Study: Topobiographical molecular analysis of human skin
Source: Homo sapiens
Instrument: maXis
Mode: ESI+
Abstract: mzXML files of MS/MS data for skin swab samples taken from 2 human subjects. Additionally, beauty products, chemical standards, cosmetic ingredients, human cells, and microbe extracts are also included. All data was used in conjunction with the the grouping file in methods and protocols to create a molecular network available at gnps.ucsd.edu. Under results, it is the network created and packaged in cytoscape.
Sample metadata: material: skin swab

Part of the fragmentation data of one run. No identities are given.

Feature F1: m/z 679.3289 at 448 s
   mass/charge      rel. int.
-----------------------------
       163.086             24
       175.135             20
       227.203             24
       295.184             32
       337.105            544
       338.107            126
       339.115             26
       365.135           1000
       366.138            186
       367.144             37
       368.143             24
       448.270             23
       676.469             21
       677.461             24

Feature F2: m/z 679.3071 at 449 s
   mass/charge      rel. int.
-----------------------------
       105.069             20
       119.080             24
       133.104             32
       163.083             26
       189.158             21
       201.153             28
       225.163             20
       226.963             20
       238.144             20
       250.093             27
       284.022             20
       301.188             26
       314.221             20
       330.215             27
       336.269             24
       337.104            452
       338.107            133
       365.136           1000
       366.138            211
       367.143             70
       371.214             20
       392.302             20
       398.219             20
       399.231             21
       406.751             21
       423.214             24
       425.388             36
       429.346             21
       439.257             21
       447.281             21
       457.349             20
       462.247             22
       468.324             24
       496.412             21
       507.373             23
       667.487             26

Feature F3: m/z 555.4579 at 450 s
   mass/charge      rel. int.
-----------------------------
        95.045             76
       102.078             86
       109.103             72
       124.078             92
       137.125             72
       178.124             79
       215.149             76
       239.131             92
       247.243             72
       271.210             72
       287.201             72
       309.278           1000
       310.280            263
       311.288            105
       317.709             89
       337.108            155
       351.212             72
       359.264             79
       365.129             72
       381.741             89
       406.301             72
       417.230             95
       427.252             82
       429.290             72
       473.318            141
       539.391             92
       546.886            483
       547.383            141
       547.893            224
       549.353            155
       552.368            132
       553.270            243
       553.365            115

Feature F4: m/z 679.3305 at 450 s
   mass/charge      rel. int.
-----------------------------
       165.121             22
       179.094             22
       184.927             27
       189.161             22
       255.057             24
       308.240             26
       319.739             26
       321.262             23
       337.104            466
       338.105            182
       339.119             23
       365.135           1000
       366.139            269
       367.147             43
       387.129             22
       437.320             21
       457.344             22
       516.279             29
       677.408             29
       677.477             21

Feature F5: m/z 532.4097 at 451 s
   mass/charge      rel. int.
-----------------------------
       101.058            107
       132.987             62
       133.084            113
       141.111             74
       159.104             74
       165.160             77
       168.129             68
       177.111            146
       215.134             65
       232.128             77
       265.247             65
       274.174             60
       295.689             77
       299.070             62
       309.279           1000
       310.284            199
       329.147             62
       351.204             86
       353.225             62
       384.239             62
       435.370            274
       436.371            143
       443.492             89
       452.388            137
       453.394             74
       462.162             71
       486.276             98
       489.029             62
       503.297             62
       521.342             62
       525.382             68
       527.342             71
       527.849             68
       529.344             83
       530.264             71
       532.413             92

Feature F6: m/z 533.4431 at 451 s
   mass/charge      rel. int.
-----------------------------
       119.086             69
       123.119             69
       133.082             94
       177.117            128
       177.157             67
       188.926             69
       217.072             69
       233.072             72
       239.156             75
       273.250             64
       298.174             67
       309.278           1000
       310.277            186
       320.145             86
       337.104             67
       339.727             81
       353.272             64
       427.795             64
       435.362             89
       452.396            239
       453.398             64
       457.350            256
       481.348             86
       485.377             64
       493.197             64
       494.324             75
       524.874            753
       525.373            258
       525.875            169
       527.349             89
       527.846             92
       528.342            172
       531.332            189
       531.379             64

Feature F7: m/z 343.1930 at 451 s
   mass/charge      rel. int.
-----------------------------
       105.034            378
       106.036             40
       134.090             57
       143.105             46
       163.075           1000
       164.077            311
       197.010             46
       240.004             44
       247.209             50
       253.253             29
       282.146             40
       284.193             46
       341.264             40

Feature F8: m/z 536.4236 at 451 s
   mass/charge      rel. int.
-----------------------------
       111.114            136
       115.072            136
       175.149            156
       240.750            136
       249.038            149
       270.274            149
       296.713            156
       309.279           1000
       310.282            539
       317.195            162
       337.099            201
       347.162            136
       370.793            162
       377.817            143
       390.096            136
       397.333            208
       401.212            143
       457.353            448
       458.350            338
       481.260            162
       497.317            156
       517.306            143
       525.373            182
       525.875            325
       526.876            175
       527.344            422
       527.849            286
       532.336            156
       533.387            526
       533.885            494
       534.388            396
       534.801            162
       534.895            136

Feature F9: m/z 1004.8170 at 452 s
   mass/charge      rel. int.
-----------------------------
        91.052             76
        97.097             66
       113.062             76
       119.089             76
       121.102             73
       124.937             63
       133.083             63
       135.121             83
       161.130             79
       220.126             66
       231.191             70
       232.038             66
       238.067             83
       307.174             63
       309.278           1000
       310.280            301
       461.368             79
       495.323             76
       529.313             63
       531.291             63
       554.344             66
       560.507             76
       576.019             63
       604.301             63
       665.425             66
       685.442             63
       705.010             76
       727.422             53
       805.423            142
       974.521             66
       987.671            116
       988.671            106
       991.648             60
      1001.568             70
      1001.656             76
      1002.719             53

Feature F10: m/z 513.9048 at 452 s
   mass/charge      rel. int.
-----------------------------
       121.101             88
       133.088            102
       135.114             74
       177.090             77
       218.090             81
       245.133             84
       256.113             84
       298.672             74
       309.278           1000
       310.281            267
       320.173             81
       349.184             74
       452.215             77
       468.217             81
       479.335             91
       481.358            112
       495.323             77
       496.337             81
       497.308             98
       502.857            484
       503.366            274
       503.677            116
       503.857             77
       505.332            288
       505.836            298
       506.339            207
       511.374            161
       511.865            351
       512.372            112

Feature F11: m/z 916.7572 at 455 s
   mass/charge      rel. int.
-----------------------------
        95.085             74
       114.089             78
       121.097             78
       131.066             78
       166.035             78
       170.102             78
       178.142             81
       178.161             84
       182.118             81
       183.091             78
       246.925             91
       249.930             78
       291.269             74
       309.278           1000
       310.279            395
       311.286            155
       325.184             91
       351.939             74
       431.925             81
       432.926             74
       433.949             78
       437.297             78
       495.828             81
       496.390             78
       545.962            101
       565.967            111
       591.370             91
       616.956             74
       619.289             78
       677.972            257
       678.943             81
       678.980             78
       789.995            159
       899.623            230
       899.680            105
       900.623            166

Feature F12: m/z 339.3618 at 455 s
   mass/charge      rel. int.
-----------------------------
       105.031             73
       123.114             27
       140.927             24
       163.077             68
       163.145             34
       177.167             23
       181.162             27
       217.186             23
       263.903             25
       269.066             23
       288.280             26
       295.293             21
       298.679             23
       301.907             32
       303.300             23
       305.110             25
       308.918             23
       321.312             23
       337.105           1000

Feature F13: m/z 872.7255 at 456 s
   mass/charge      rel. int.
-----------------------------
       107.088             31
       108.088             34
       109.100             69
       123.116             30
       133.060             37
       133.087             61
       138.088             34
       154.138             33
       165.083             33
       177.113             54
       189.166             30
       204.033             31
       215.061             31
       217.148             30
       275.169             41
       285.146             30
       309.196             34
       309.279           1000
       310.281            214
       311.284             95
       328.231             30
       337.098             48
       365.148             28
       368.908             35
       415.170             30
       435.224             30
       441.355             28
       573.430             34
       616.260             30
       648.485             28
       781.569             30
       835.087             33
       851.576             37
       855.606            139
       856.600             64
       857.619             30

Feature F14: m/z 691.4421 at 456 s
   mass/charge      rel. int.
-----------------------------
       111.043            106
       125.096            106
       142.944            106
       173.152             84
       177.090             88
       193.103            115
       195.052             88
       213.101            102
       219.168             88
       231.124             88
       256.259             93
       261.116             88
       265.103            119
       273.260            106
       283.118            102
       305.152            102
       309.129            102
       331.177            124
       337.103            106
       353.088             97
       364.286             93
       365.134            115
       391.278             88
       393.251             97
       442.304            111
       483.378            106
       500.335             97
       530.392            102
       545.396            133
       571.414           1000
       572.420            111
       589.418             93
       590.437            142
       608.290             88
       683.942            102
       688.411            106

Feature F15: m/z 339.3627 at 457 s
   mass/charge      rel. int.
-----------------------------
        93.070             21
        95.085             26
        97.063             45
       105.032             29
       107.085             25
       109.100             29
       121.103             22
       125.094             36
       125.133             29
       135.117             60
       139.108             35
       149.133            100
       151.147             30
       157.123             22
       163.074             95
       163.150             29
       164.148             23
       167.143             42
       177.165             41
       178.175             22
       181.158             52
       191.181             32
       195.172             61
       205.195             39
       219.210             26
       223.205             27
       237.221             31
       247.242             27
       251.236             34
       269.247             28
       303.302             98
       304.309             25
       321.315            132
       322.324             44
       323.322             25
       337.104           1000

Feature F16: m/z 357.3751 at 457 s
   mass/charge      rel. int.
-----------------------------
        95.085             85
       105.034            285
       109.103             89
       111.081            108
       111.113            144
       125.095            163
       127.144             85
       135.114            110
       137.133             77
       139.111            226
       153.128            126
       157.122            128
       163.075           1000
       164.077             77
       167.143            217
       169.190             77
       177.162            110
       181.158            102
       191.179            136
       199.168            114
       205.197            120
       209.190            152
       213.183             85
       219.209            138
       223.206            157
       237.220            118
       247.239            104
       255.231            120
       261.262             79
       265.252             93
       269.250             89
       303.302            622
       304.307             98
       321.314            536
       322.317            142
       355.281            132

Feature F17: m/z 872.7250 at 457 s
   mass/charge      rel. int.
-----------------------------
        97.101             65
        99.044             65
       102.064             56
       105.069             62
       107.088             65
       109.097             59
       133.081             65
       135.114             59
       147.114             68
       163.078             79
       167.107             59
       221.136             56
       231.088             56
       232.083             56
       262.718             97
       273.257             71
       309.278           1000
       310.282            250
       324.059             82
       330.255             59
       353.264             68
       365.136            138
       436.283             65
       443.270             76
       482.377             62
       497.342             68
       519.351             59
       522.173             79
       555.443             62
       677.431             76
       679.675             79
       699.440             62
       746.841             74
       855.603            126
       856.602             85
       857.600             82

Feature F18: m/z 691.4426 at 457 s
   mass/charge      rel. int.
-----------------------------
       111.081             90
       119.084             82
       142.938            145
       151.033             90
       166.132             82
       168.072            102
       189.038             90
       195.108             86
       202.098             82
       215.160             86
       227.114             86
       239.089            208
       243.117             86
       259.211             82
       265.101             94
       283.106            106
       303.224            106
       313.206            149
       326.231             82
       338.116             90
       391.267            122
       395.284            188
       411.222             86
       411.282             90
       411.314             94
       413.289            141
       439.344            114
       571.415           1000
       572.421            114
       590.424            106
       611.471            129
       613.100             90
       651.521            114
       688.490            153
       689.450            294
       689.522            129

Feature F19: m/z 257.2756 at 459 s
   mass/charge      rel. int.
-----------------------------
        83.900            129
        89.061            134
        91.054            134
        93.068            145
        95.083            134
       103.075           1000
       107.084            333
       109.099            279
       117.092            699
       119.086            118
       121.099            328
       122.119            134
       125.095            467
       129.095            129
       131.107            409
       135.116            215
       136.121            124
       139.109            279
       145.124            199
       149.133            285
       150.136            118
       153.125            290
       159.137            226
       163.076            328
       163.146            210
       168.145            151
       172.125            118
       173.154            269
       177.161            210
       179.176            124
       181.156            285
       181.178            129
       187.168            398
       201.185            296
       219.210            290
       237.219            204

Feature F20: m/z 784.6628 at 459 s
   mass/charge      rel. int.
-----------------------------
        97.066             53
       109.099             41
       151.107             47
       153.088             47
       163.147             57
       165.088             45
       184.071             45
       186.135             45
       189.109             43
       221.136             53
       267.126             43
       291.197             43
       309.278           1000
       309.341             55
       310.280            263
       311.281             69
       336.294             43
       337.105             65
       348.193             49
       354.300             47
       397.230             45
       400.957             49
       452.316             43
       469.375             45
       473.307             45
       505.320             47
       523.405             45
       525.313             47
       529.417             65
       589.392             51
       605.855             57
       729.497             43
       767.547            159
       768.555            149
       781.429             71
       782.527             63

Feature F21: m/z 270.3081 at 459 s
   mass/charge      rel. int.
-----------------------------
        99.079           1000
       235.097            789
       268.159            842

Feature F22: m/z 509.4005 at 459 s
   mass/charge      rel. int.
-----------------------------
       105.034            339
       109.102            464
       151.151            375
       153.096            393
       173.134            375
       190.882            339
       191.107            393
       191.182            393
       193.205            339
       195.133            429
       221.157            357
       223.133            339
       239.234            643
       243.115            411
       253.146            429
       257.245            929
       263.150            357
       279.268            339
       283.182            339
       291.268            339
       314.270            429
       327.209            357
       379.325            339
       379.716            393
       393.267            339
       393.338            464
       398.806            447
       421.334            339
       445.173            339
       450.816            411
       460.313            411
       481.823            411
       489.358            482
       495.367            589
       506.351            339
       507.364           1000

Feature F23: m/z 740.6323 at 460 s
   mass/charge      rel. int.
-----------------------------
       109.099             28
       113.059             28
       125.101             25
       133.085             33
       139.111             24
       149.132             34
       169.115             25
       214.138             25
       231.218             24
       241.074             27
       251.063             25
       262.706             27
       265.165             29
       267.113             25
       307.264             27
       309.278           1000
       310.279            153
       310.324             24
       311.169             24
       311.285             42
       313.999             28
       323.186             32
       365.130             35
       402.304             25
       427.384             27
       431.702             25
       511.349             25
       592.444             27
       656.382             27
       660.484             25
       723.525            103
       723.655             28
       723.955             29
       724.524             59
       725.527             49
       738.487             42

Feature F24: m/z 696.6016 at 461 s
   mass/charge      rel. int.
-----------------------------
        96.088             54
       105.028             54
       108.084             58
       109.101             47
       119.086             49
       123.116             47
       133.082            130
       149.095             47
       151.095             52
       165.124             54
       178.998             47
       193.020             49
       225.152             52
       261.107             85
       265.169             47
       273.148             54
       309.278           1000
       310.283            341
       335.293             65
       337.099             72
       354.210             47
       366.141             52
       381.111             76
       382.113             63
       397.323             49
       399.235             49
       404.361             52
       414.223             54
       427.186             47
       481.352             49
       500.283             63
       663.451             49
       678.670             56
       679.498            211
       681.498             58
       685.457             56

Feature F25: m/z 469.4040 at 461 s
   mass/charge      rel. int.
-----------------------------
       109.097            409
       121.100            515
       123.114            318
       125.021            288
       130.093            303
       133.083            318
       134.085            303
       157.082            560
       161.140            318
       175.091            333
       184.863            364
       185.130            288
       187.119            303
       195.119            288
       198.113            288
       203.106            348
       213.114            303
       213.795            303
       217.195            333
       239.237            348
       257.154            303
       295.260            288
       305.201            288
       323.254            288
       387.371            318
       394.319            333
       425.340            258
       426.336            227
       427.355            333
       435.332            212
       448.380            303
       450.355            318
       453.336           1000
       454.334            212
       467.290            212

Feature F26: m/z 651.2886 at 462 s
   mass/charge      rel. int.
-----------------------------
        91.054             33
       119.082             29
       149.054             21
       153.155             24
       167.110             22
       185.796             21
       213.109             28
       226.062             24
       226.167             25
       234.181             21
       250.940             24
       271.194             21
       289.176             25
       292.233             21
       309.276            141
       310.107             24
       317.202             24
       317.234             22
       337.104           1000
       338.108            208
       339.109             46
       340.270             21
       349.221             24
       365.133             50
       371.241             33
       424.335             24
       481.278             27
       500.425             21
       530.406             21
       567.395             25
       580.386             24
       637.496             20

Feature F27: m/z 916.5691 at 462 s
   mass/charge      rel. int.
-----------------------------
       105.033            192
       111.117            176
       127.993            232
       177.090           1000
       177.981            176
       178.094            248
       228.911            184
       229.914            192
       236.952            200
       247.942            176
       249.005            200
       256.961            192
       263.125            184
       289.172            192
       321.926            344
       337.114            312
       342.915            176
       365.130            200
       400.162            176
       411.948            304
       453.947            256
       503.440            192
       565.971            336
       599.282            192
       655.976            320
       657.972            240
       677.974            512
       678.963            208
       705.342            192
       769.986            184
       789.991            424
       790.975            200
       791.016            256
       901.668            184
       912.599            240
       913.659            296

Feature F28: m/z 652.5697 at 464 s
   mass/charge      rel. int.
-----------------------------
        95.083             25
       133.084             28
       149.056             26
       151.110             27
       197.124             26
       197.146             25
       219.098             26
       225.101             23
       227.129             35
       239.145             27
       245.075             28
       251.075             29
       279.198             25
       280.265             27
       285.280             27
       300.233             23
       309.278            243
       310.181             23
       310.280             76
       337.046             23
       337.104           1000
       338.109            271
       339.111             51
       340.104             27
       353.290             23
       376.299             24
       383.211             21
       397.221             26
       397.331             27
       407.332             21
       416.248             24
       465.214             21
       483.360             23
       591.413             21
       635.472            122
       640.505             25

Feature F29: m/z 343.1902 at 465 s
   mass/charge      rel. int.
-----------------------------
       105.033            448
       106.036             81
       110.976             49
       163.075           1000
       164.078            165
       165.088             47
       191.105             49
       197.132             49
       215.041             43
       221.033             47
       225.145             43
       309.159             43
       339.224            129
       341.202             41
       341.256             36
       341.292             51

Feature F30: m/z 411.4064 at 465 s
   mass/charge      rel. int.
-----------------------------
        95.084            468
       105.068            702
       106.039            405
       117.070            383
       119.093            426
       134.071            405
       140.072            511
       141.069            405
       142.081            490
       145.100            511
       157.107           1000
       158.108            447
       159.079            405
       163.112            617
       174.134            405
       210.148            468
       255.202            447
       277.245            468
       279.168            617
       322.215            405
       327.274            447
       328.209            426
       339.221            362
       357.224            405
       358.248            426
       363.251            426
       377.195            426
       393.354            638
       395.324            426
       396.337            426
       409.285            490
       409.393            426

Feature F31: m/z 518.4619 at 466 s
   mass/charge      rel. int.
-----------------------------
        95.047             75
       107.086             66
       109.099             57
       125.099             75
       133.101             66
       135.086             72
       138.097             66
       141.088             75
       159.142             57
       177.092             72
       189.109             78
       191.173             60
       199.161             69
       227.128            398
       228.131             57
       245.137           1000
       246.143            157
       248.135             63
       291.197             66
       293.822             78
       309.278            458
       310.277            111
       313.210             69
       313.272            889
       314.275            208
       314.309            108
       421.085             60
       481.348            117
       482.341             63
       483.367            672
       484.368            419
       503.391             93
       504.337             78
       504.404             87
       515.369             90
       516.372             69

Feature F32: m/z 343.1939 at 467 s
   mass/charge      rel. int.
-----------------------------
       105.032            434
       115.053             49
       117.957             57
       140.984             49
       148.036             54
       155.105             51
       156.997             62
       163.075           1000
       163.112             57
       164.079            126
       284.180             54
       307.297             59
       308.303             49
       313.706             64
       327.011             67
       341.150             82
       341.396             57

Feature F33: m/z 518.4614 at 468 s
   mass/charge      rel. int.
-----------------------------
        97.103             46
       119.086             44
       125.098             66
       126.100             44
       177.089             62
       183.096             46
       193.152             44
       209.037             47
       225.119             44
       227.128            853
       228.127             89
       229.132             71
       239.182             38
       243.087             46
       243.120            169
       245.139           1000
       246.139            148
       259.173             38
       263.096             42
       273.148             44
       281.045             38
       313.274            621
       314.275            206
       314.312             38
       315.280             46
       353.316             56
       356.316             38
       413.200             38
       467.378             53
       475.360             42
       481.345            118
       483.368            375
       484.374            102
       485.373             87
       515.368            128
       516.368             58

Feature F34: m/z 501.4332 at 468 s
   mass/charge      rel. int.
-----------------------------
        97.100             78
        98.104             58
       107.086             58
       109.068             69
       111.077             55
       117.069             58
       121.104             78
       124.972             58
       125.097             53
       137.090             53
       158.063             66
       178.097             75
       189.115             64
       215.163             55
       223.986             55
       225.047             55
       227.127            557
       228.130             78
       229.197             55
       245.138           1000
       246.140            166
       285.062             69
       313.274            859
       314.277            299
       315.275             61
       369.290             58
       373.205             75
       412.372             55
       467.369             97
       479.957             55
       481.353             78
       483.366            435
       484.372            186
       485.367             72
       493.740             61
       499.355            100

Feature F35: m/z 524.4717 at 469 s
   mass/charge      rel. int.
-----------------------------
       105.036            196
       123.077            196
       127.142            206
       133.089            134
       157.100            227
       195.123            217
       207.095            206
       211.094            206
       228.127            196
       239.148            196
       283.179            268
       285.277            237
       305.197            227
       311.168            227
       315.293            361
       327.227            206
       349.177            206
       369.301            227
       393.165            206
       439.265            227
       479.390            196
       480.389            165
       489.361            155
       500.825            217
       501.564            278
       506.389            196
       507.423            340
       507.790            227
       508.409            217
       509.411            165
       521.209            196
       521.343           1000
       521.419            196
       522.348            907

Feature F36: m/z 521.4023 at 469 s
   mass/charge      rel. int.
-----------------------------
       105.071            130
       117.073             75
       118.078             78
       119.086            117
       124.122             78
       125.097            136
       133.083             75
       135.116             71
       171.108            104
       175.109            127
       188.099             84
       189.108             78
       190.114             84
       194.129             71
       227.126            809
       228.130            221
       229.133            133
       245.138            786
       246.142            107
       283.175            133
       285.290             78
       293.206             84
       313.272            653
       314.277            260
       323.286             81
       331.280             78
       361.231             81
       417.243             78
       479.383            195
       483.367           1000
       484.370            666
       485.377            130
       489.345             78
       507.424             94
       507.494             75
       519.365            218

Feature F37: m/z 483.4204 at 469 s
   mass/charge      rel. int.
-----------------------------
        95.089            258
       107.083            183
       125.096            215
       141.115            204
       141.159            215
       171.103           1000
       183.212            204
       189.085            215
       189.111            215
       191.994            204
       221.225            269
       227.129            570
       228.139            226
       239.148            204
       239.237            387
       241.120            258
       259.970            215
       261.177            290
       271.223            204
       280.219            237
       283.175            301
       326.293            269
       340.020            215
       341.224            258
       363.297            247
       403.278            204
       427.322            258
       429.322            290
       431.434            237
       435.368            312
       445.349            226
       451.344            215
       463.404            204
       466.369            387
       481.353            430

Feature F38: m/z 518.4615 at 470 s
   mass/charge      rel. int.
-----------------------------
        97.102             51
       107.087             36
       109.070             36
       109.103             36
       125.095             83
       133.085             53
       141.092             37
       169.087             60
       171.101            128
       189.103             37
       190.117             49
       227.128            454
       228.132            127
       229.138             39
       243.121            151
       244.124             37
       245.137            403
       246.143             79
       247.140             62
       251.091             40
       267.152             42
       279.205             39
       313.273            439
       314.280             60
       315.274             43
       318.166             37
       481.353            226
       482.351             91
       483.367           1000
       484.374            288
       485.373             48
       485.383             85
       500.385             39
       515.364             46
       516.338             40
       516.373             46

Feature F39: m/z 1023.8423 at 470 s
   mass/charge      rel. int.
-----------------------------
       156.099             20
       211.095             37
       245.138             35
       256.144             20
       283.266             20
       293.761             20
       319.036             22
       327.123             20
       355.232             21
       411.407             22
       483.370             28
       484.372             30
       510.473             20
       519.361             31
       519.414             45
       521.352             54
       522.344             37
       523.362           1000
       524.364            309
       525.361            116
       526.367             22
       542.369             25
       766.503             20
      1021.660             21

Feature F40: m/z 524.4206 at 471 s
   mass/charge      rel. int.
-----------------------------
       107.086            268
       149.137            422
       194.933            352
       199.201            282
       227.121            310
       245.072            535
       245.138            479
       257.256            268
       284.180            211
       285.279            268
       329.204            296
       339.284            268
       363.285            268
       382.266            296
       393.405            296
       439.311            282
       480.394            634
       486.388            225
       487.375            268
       489.361            465
       491.366            296
       507.351            296
       507.430            507
       510.409            253
       521.201            239
       521.343            704
       522.218           1000
       522.354            239
       522.590            338
